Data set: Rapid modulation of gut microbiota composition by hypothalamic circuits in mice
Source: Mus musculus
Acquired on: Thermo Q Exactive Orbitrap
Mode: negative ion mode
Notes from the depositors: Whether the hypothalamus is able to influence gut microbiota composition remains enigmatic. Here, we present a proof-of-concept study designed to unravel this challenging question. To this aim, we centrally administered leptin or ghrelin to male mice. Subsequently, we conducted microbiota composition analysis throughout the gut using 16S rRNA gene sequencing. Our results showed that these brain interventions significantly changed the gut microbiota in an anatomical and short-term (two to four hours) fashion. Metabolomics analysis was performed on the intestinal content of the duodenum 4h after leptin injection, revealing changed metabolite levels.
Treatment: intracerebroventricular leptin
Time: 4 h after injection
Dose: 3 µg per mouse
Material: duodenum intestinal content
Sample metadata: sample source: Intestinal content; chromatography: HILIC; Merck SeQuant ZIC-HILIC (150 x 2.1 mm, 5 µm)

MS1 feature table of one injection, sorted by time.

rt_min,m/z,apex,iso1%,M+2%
3.64,213.0887,5.1e4,-,-
3.64,164.0478,4.8e4,-,-
3.64,228.9027,4.0e4,-,-
3.69,296.0809,6.9e5,9,6
3.69,330.0241,6.6e5,-,-
3.69,192.0345,4.6e5,-,-
3.69,850.3694,4.0e5,35,16
3.69,393.0651,3.6e5,-,-
3.69,302.1357,2.9e5,-,-
3.69,88.0410,2.3e5,-,-
3.69,265.0673,2.0e5,-,-
3.69,229.0061,1.9e5,-,-
3.69,329.1467,1.5e5,-,-
3.69,341.1834,1.2e5,-,-
3.69,333.0286,1.1e5,-,-
3.69,387.0459,8.2e4,-,-
3.69,332.0811,7.4e4,-,-
3.69,112.9912,7.0e4,-,-
3.69,138.8614,7.0e4,-,-
3.69,300.1566,6.7e4,-,-
3.69,122.0261,3.8e4,-,-
3.75,150.0363,7.6e5,-,-
3.75,232.0652,5.4e5,10,-
3.75,136.8644,3.4e5,-,-
3.75,182.9982,2.9e5,-,-
3.75,217.0834,2.3e5,-,-
3.75,248.0775,2.0e5,-,-
3.75,335.1356,1.3e5,-,-
3.75,202.0729,1.2e5,-,-
3.75,237.0442,6.5e4,-,-
3.75,145.0631,5.1e4,-,-
3.75,702.5124,5.0e4,-,-
3.75,397.0968,4.7e4,-,-
3.75,398.1309,4.6e4,-,-
3.75,194.9977,3.6e4,-,-
3.80,304.0972,4.1e5,13,-
3.80,306.1016,3.0e5,15,-
3.80,444.2093,1.3e5,-,-
3.80,403.1613,1.3e5,-,-
3.80,314.1724,9.7e4,-,-
3.80,367.0934,8.0e4,-,-
3.80,182.9226,6.7e4,-,-
3.80,803.3968,5.7e4,-,-
3.80,453.2859,3.1e4,-,-
3.86,258.9915,3.4e5,-,-
3.86,498.3195,3.4e5,-,-
3.86,313.0864,1.7e5,-,-
3.86,284.1615,1.4e5,-,-
3.86,340.0742,1.2e5,-,-
3.86,231.0449,9.3e4,-,-
3.86,400.1844,6.1e4,-,-
3.86,342.0717,4.2e4,-,-
3.86,142.9251,2.9e4,-,-
3.91,124.5755,1.5e5,-,-
3.91,334.0967,1.1e5,-,-
3.91,361.1507,8.0e4,-,-
3.91,348.1240,5.0e4,-,-
3.91,158.9921,4.4e4,-,-
3.91,173.0479,4.4e4,-,-
3.91,380.1752,3.8e4,-,-
3.91,150.0022,3.8e4,-,-
3.91,124.8264,3.7e4,-,-
3.91,314.1360,3.2e4,-,-
3.91,188.0109,3.2e4,-,-
3.91,89.0475,3.1e4,-,-
3.97,329.0306,7.6e5,8,15
3.97,484.2737,2.4e5,24,-
3.97,585.3260,7.3e4,-,-
3.97,489.0902,7.2e4,-,-
3.97,373.1509,5.9e4,-,-
3.97,221.0130,5.1e4,-,-
3.97,156.0676,3.8e4,-,-
3.97,498.5859,3.2e4,-,-
4.02,394.1543,3.5e5,-,-
4.02,349.1507,3.5e5,15,-
4.02,350.1280,2.8e5,-,-
4.02,512.3083,1.2e5,-,-
4.02,322.1331,1.2e5,-,-
4.02,240.0009,5.8e4,-,-
4.02,401.1502,4.4e4,-,-
4.02,112.9823,4.0e4,-,-
4.02,90.9900,3.9e4,-,-
4.02,217.0656,3.3e4,-,-
4.02,92.0106,3.2e4,-,-
4.02,292.0863,3.0e4,-,-
4.02,403.3067,3.0e4,-,-
4.02,79.9566,2.9e4,-,-
4.08,91.0013,5.4e5,-,-
4.08,226.0032,3.8e5,-,-
4.08,249.0552,1.7e5,-,-
4.08,578.2294,8.5e4,-,-
4.08,543.2778,8.1e4,-,-
4.08,303.0179,6.8e4,-,-
4.08,128.0704,5.0e4,-,-
4.08,183.0030,4.9e4,-,-
4.08,141.0319,4.0e4,-,-
4.13,182.9828,4.1e5,-,-
4.13,228.9826,2.0e5,-,-
4.13,507.2231,1.6e5,29,-
4.13,163.0082,1.4e5,-,-
